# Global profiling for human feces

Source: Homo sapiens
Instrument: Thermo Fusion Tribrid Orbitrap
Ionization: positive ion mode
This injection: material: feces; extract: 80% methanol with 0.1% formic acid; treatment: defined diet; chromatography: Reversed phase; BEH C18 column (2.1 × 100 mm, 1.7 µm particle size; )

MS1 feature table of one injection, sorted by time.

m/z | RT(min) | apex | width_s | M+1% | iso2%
359.193 | 3.11 | 4.7e5 | 6 | - | -
222.076 | 3.11 | 4.5e5 | 8 | - | -
353.182 | 3.11 | 3.9e5 | 5 | - | -
310.165 | 3.11 | 1.8e5 | 12 | - | -
153.102 | 3.11 | 1.0e5 | 12 | - | -
314.171 | 3.11 | 9.5e4 | 6 | - | -
197.092 | 3.13 | 9.4e5 | 12 | - | -
246.080 | 3.13 | 3.7e5 | 4 | - | -
359.265 | 3.13 | 2.8e5 | 9 | - | -
171.065 | 3.13 | 2.1e5 | 17 | - | -
235.144 | 3.13 | 2.1e5 | 14 | - | -
224.176 | 3.13 | 2.0e5 | 7 | - | -
372.196 | 3.13 | 1.8e5 | 14 | - | -
241.082 | 3.13 | 1.4e5 | 12 | - | -
293.161 | 3.15 | 1.9e6 | 6 | 14 | -
198.124 | 3.15 | 7.8e5 | 7 | - | -
230.139 | 3.15 | 7.3e5 | 6 | - | -
195.065 | 3.15 | 5.6e5 | 35 | - | -
167.082 | 3.15 | 5.4e5 | 7 | - | -
355.198 | 3.15 | 2.9e5 | 6 | - | -
222.149 | 3.15 | 2.3e5 | 8 | - | -
214.071 | 3.15 | 1.8e5 | 6 | - | -
345.131 | 3.15 | 1.6e5 | 5 | - | -
247.129 | 3.15 | 1.4e5 | 5 | - | -
237.076 | 3.15 | 1.2e5 | 36 | - | -
116.043 | 3.15 | 1.1e5 | 34 | - | -
137.096 | 3.15 | 9.3e4 | 12 | - | -
326.038 | 3.17 | 1.1e6 | 4 | - | -
253.118 | 3.17 | 5.2e5 | 12 | - | -
251.139 | 3.17 | 4.5e5 | 8 | - | -
243.086 | 3.17 | 4.5e5 | 7 | - | -
162.055 | 3.17 | 3.0e5 | 11 | - | -
345.177 | 3.17 | 1.9e5 | 5 | - | -
315.166 | 3.17 | 1.9e5 | 8 | - | -
338.171 | 3.17 | 1.0e5 | 6 | - | -
253.071 | 3.19 | 5.9e5 | 7 | - | -
154.050 | 3.19 | 3.8e5 | 9 | - | -
277.155 | 3.19 | 3.1e5 | 11 | - | -
225.076 | 3.19 | 2.6e5 | 8 | - | -
260.092 | 3.19 | 1.9e5 | 6 | - | -
381.166 | 3.19 | 1.8e5 | 7 | - | -
193.050 | 3.19 | 1.6e5 | 12 | - | -
171.102 | 3.19 | 1.1e5 | 6 | - | -
342.155 | 3.19 | 1.0e5 | 13 | - | -
158.081 | 3.21 | 1.7e6 | 8 | 7 | -
112.076 | 3.21 | 1.7e6 | 9 | - | -
346.165 | 3.21 | 9.9e5 | 5 | 17 | -
254.102 | 3.21 | 8.9e5 | 14 | 12 | -
224.128 | 3.21 | 8.5e5 | 7 | - | -
336.155 | 3.21 | 7.1e5 | 6 | - | -
207.077 | 3.21 | 5.4e5 | 4 | - | -
118.065 | 3.21 | 4.5e5 | 8 | - | -
144.081 | 3.21 | 3.6e5 | 6 | - | -
355.187 | 3.21 | 3.5e5 | 9 | - | -
350.171 | 3.21 | 2.0e5 | 5 | - | -
276.134 | 3.21 | 2.0e5 | 5 | - | -
248.149 | 3.21 | 1.9e5 | 19 | - | -
234.076 | 3.21 | 1.8e5 | 13 | - | -
255.170 | 3.21 | 1.7e5 | 6 | - | -
280.129 | 3.21 | 1.5e5 | 20 | - | -
288.144 | 3.21 | 1.2e5 | 7 | - | -
294.097 | 3.21 | 9.6e4 | 6 | - | -
249.123 | 3.23 | 8.6e5 | 6 | - | -
347.124 | 3.23 | 6.8e5 | 5 | - | -
262.129 | 3.23 | 6.7e5 | 6 | - | -
211.144 | 3.23 | 6.5e5 | 8 | - | -
253.155 | 3.23 | 3.8e5 | 8 | - | -
159.092 | 3.23 | 3.0e5 | 5 | - | -
211.060 | 3.23 | 2.4e5 | 8 | - | -
132.081 | 3.23 | 2.2e5 | 6 | - | -
373.208 | 3.23 | 1.5e5 | 7 | - | -
302.208 | 3.23 | 1.4e5 | 5 | - | -
187.108 | 3.23 | 1.2e5 | 11 | - | -
268.129 | 3.23 | 1.1e5 | 8 | - | -
121.101 | 3.23 | 1.0e5 | 16 | - | -
310.140 | 3.23 | 9.9e4 | 19 | - | -
229.155 | 3.25 | 1.4e6 | 9 | 9 | -
339.166 | 3.25 | 3.9e5 | 6 | - | -
190.107 | 3.25 | 3.5e5 | 7 | - | -
341.182 | 3.25 | 3.3e5 | 8 | - | -
280.176 | 3.25 | 3.2e5 | 6 | - | -
259.177 | 3.25 | 3.2e5 | 6 | - | -
312.179 | 3.25 | 2.7e5 | 6 | - | -
252.160 | 3.25 | 2.4e5 | 6 | - | -
292.154 | 3.25 | 2.2e5 | 7 | - | -
291.134 | 3.25 | 2.0e5 | 51 | - | -
294.145 | 3.25 | 1.7e5 | 22 | - | -
370.150 | 3.25 | 1.5e5 | 17 | - | -
131.070 | 3.25 | 1.5e5 | 40 | - | -
209.154 | 3.25 | 1.1e5 | 13 | - | -
149.071 | 3.25 | 1.0e5 | 311 | - | -
221.081 | 3.25 | 9.8e4 | 22 | - | -
196.097 | 3.27 | 1.0e6 | 8 | - | -
247.108 | 3.27 | 4.0e5 | 9 | - | -
152.034 | 3.27 | 3.8e5 | 6 | - | -
100.112 | 3.27 | 3.7e5 | 6 | - | -
293.113 | 3.27 | 2.5e5 | 7 | - | -
334.128 | 3.27 | 1.2e5 | 32 | - | -
340.139 | 3.27 | 9.9e4 | 19 | - | -
295.165 | 3.29 | 1.5e6 | 6 | 16 | -
127.076 | 3.29 | 1.4e6 | 27 | 9 | -
81.070 | 3.29 | 1.2e6 | 34 | - | -
209.129 | 3.29 | 1.2e6 | 9 | 10 | -
178.134 | 3.29 | 6.3e5 | 6 | - | -
221.056 | 3.29 | 3.7e5 | 6 | - | -
289.071 | 3.29 | 2.9e5 | 5 | - | -
195.160 | 3.29 | 2.1e5 | 5 | - | -
176.128 | 3.29 | 1.6e5 | 77 | - | -
357.177 | 3.29 | 1.3e5 | 5 | - | -
250.144 | 3.29 | 1.2e5 | 7 | - | -
159.113 | 3.29 | 1.2e5 | 11 | - | -
151.039 | 3.29 | 1.2e5 | 20 | - | -
325.176 | 3.31 | 2.0e6 | 6 | - | -
399.213 | 3.31 | 7.4e5 | 4 | - | -
359.193 | 3.31 | 7.4e5 | 6 | - | -
315.155 | 3.31 | 6.0e5 | 8 | - | -
223.108 | 3.31 | 4.4e5 | 8 | - | -
184.061 | 3.31 | 2.4e5 | 13 | - | -
204.136 | 3.31 | 2.4e5 | 12 | - | -
237.087 | 3.31 | 2.1e5 | 12 | - | -
228.134 | 3.31 | 2.0e5 | 7 | - | -
260.113 | 3.31 | 1.7e5 | 20 | - | -
293.102 | 3.31 | 1.4e5 | 8 | - | -
285.181 | 3.31 | 1.1e5 | 6 | - | -
157.097 | 3.31 | 1.1e5 | 11 | - | -
329.182 | 3.33 | 1.6e6 | 7 | 17 | -
210.113 | 3.33 | 1.3e6 | 7 | - | -
250.107 | 3.33 | 1.2e6 | 7 | 13 | -
268.118 | 3.33 | 1.1e6 | 7 | - | -
204.102 | 3.33 | 1.1e6 | 6 | - | -
225.123 | 3.33 | 1.1e6 | 8 | - | -
192.102 | 3.33 | 1.1e6 | 7 | - | -
238.107 | 3.33 | 1.1e6 | 9 | 12 | -
222.113 | 3.33 | 9.7e5 | 7 | - | -
174.113 | 3.33 | 8.0e5 | 8 | - | -
274.201 | 3.33 | 1.9e5 | 5 | - | -
346.150 | 3.33 | 1.4e5 | 8 | - | -
178.123 | 3.33 | 1.1e5 | 6 | - | -
240.123 | 3.35 | 1.5e6 | 6 | 12 | -
165.055 | 3.35 | 1.4e6 | 6 | - | -
164.107 | 3.35 | 1.3e5 | 41 | - | -
238.071 | 3.37 | 1.3e6 | 7 | 13 | -
142.050 | 3.37 | 2.0e5 | 10 | - | -
215.655 | 3.37 | 1.6e5 | 15 | - | -
251.103 | 3.37 | 1.1e5 | 11 | - | -
313.139 | 3.39 | 1.1e6 | 5 | - | -
243.076 | 3.39 | 9.6e5 | 5 | - | -
261.131 | 3.39 | 8.7e5 | 5 | - | -
306.134 | 3.39 | 8.2e5 | 6 | - | -
260.103 | 3.39 | 7.6e5 | 5 | - | -
186.149 | 3.39 | 3.7e5 | 8 | - | -
150.128 | 3.39 | 3.4e5 | 13 | - | -
301.176 | 3.39 | 3.3e5 | 18 | - | -
278.102 | 3.39 | 3.1e5 | 6 | - | -
300.144 | 3.39 | 2.9e5 | 8 | - | -
326.711 | 3.39 | 2.5e5 | 7 | - | -
171.065 | 3.39 | 2.4e5 | 33 | - | -
227.091 | 3.39 | 2.3e5 | 18 | - | -
237.075 | 3.39 | 2.1e5 | 35 | - | -
278.114 | 3.39 | 2.1e5 | 5 | - | -
282.145 | 3.39 | 2.1e5 | 6 | - | -
133.086 | 3.39 | 2.0e5 | 6 | - | -
264.087 | 3.39 | 1.7e5 | 13 | - | -
185.165 | 3.39 | 1.4e5 | 6 | - | -
89.060 | 3.39 | 1.2e5 | 5 | - | -
316.139 | 3.39 | 1.2e5 | 40 | - | -
260.092 | 3.39 | 1.2e5 | 8 | - | -
204.087 | 3.39 | 1.1e5 | 58 | - | -
195.076 | 3.39 | 1.0e5 | 10 | - | -
230.118 | 3.39 | 9.5e4 | 9 | - | -
297.181 | 3.41 | 1.1e6 | 6 | 17 | -
125.060 | 3.41 | 8.8e5 | 9 | - | -
309.011 | 3.41 | 7.5e5 | 5 | - | -
253.128 | 3.41 | 4.8e5 | 3 | - | -
327.022 | 3.41 | 4.7e5 | 3 | - | -
248.095 | 3.41 | 4.4e5 | 5 | - | -
237.123 | 3.41 | 3.7e5 | 9 | - | -
236.103 | 3.41 | 3.5e5 | 7 | - | -
367.150 | 3.41 | 2.4e5 | 6 | - | -
232.097 | 3.41 | 2.2e5 | 8 | - | -
308.112 | 3.41 | 2.2e5 | 13 | - | -
302.207 | 3.41 | 2.2e5 | 6 | - | -
257.102 | 3.41 | 1.7e5 | 25 | - | -
213.160 | 3.41 | 1.6e5 | 34 | - | -
296.161 | 3.41 | 1.4e5 | 9 | - | -
329.171 | 3.41 | 1.4e5 | 13 | - | -
367.187 | 3.41 | 1.2e5 | 27 | - | -
244.166 | 3.41 | 1.0e5 | 9 | - | -
335.160 | 3.41 | 9.4e4 | 18 | - | -
315.192 | 3.43 | 6.4e5 | 12 | - | -
298.111 | 3.43 | 3.4e5 | 5 | - | -
290.139 | 3.43 | 3.0e5 | 8 | - | -
246.134 | 3.43 | 2.6e5 | 7 | - | -
244.118 | 3.45 | 2.1e6 | 5 | 11 | -
290.102 | 3.45 | 1.0e6 | 6 | - | -
355.198 | 3.45 | 5.2e5 | 7 | - | -
176.107 | 3.45 | 3.1e5 | 12 | - | -
252.171 | 3.45 | 2.2e5 | 5 | - | -
356.709 | 3.45 | 2.2e5 | 5 | - | -
192.138 | 3.45 | 1.6e5 | 6 | - | -
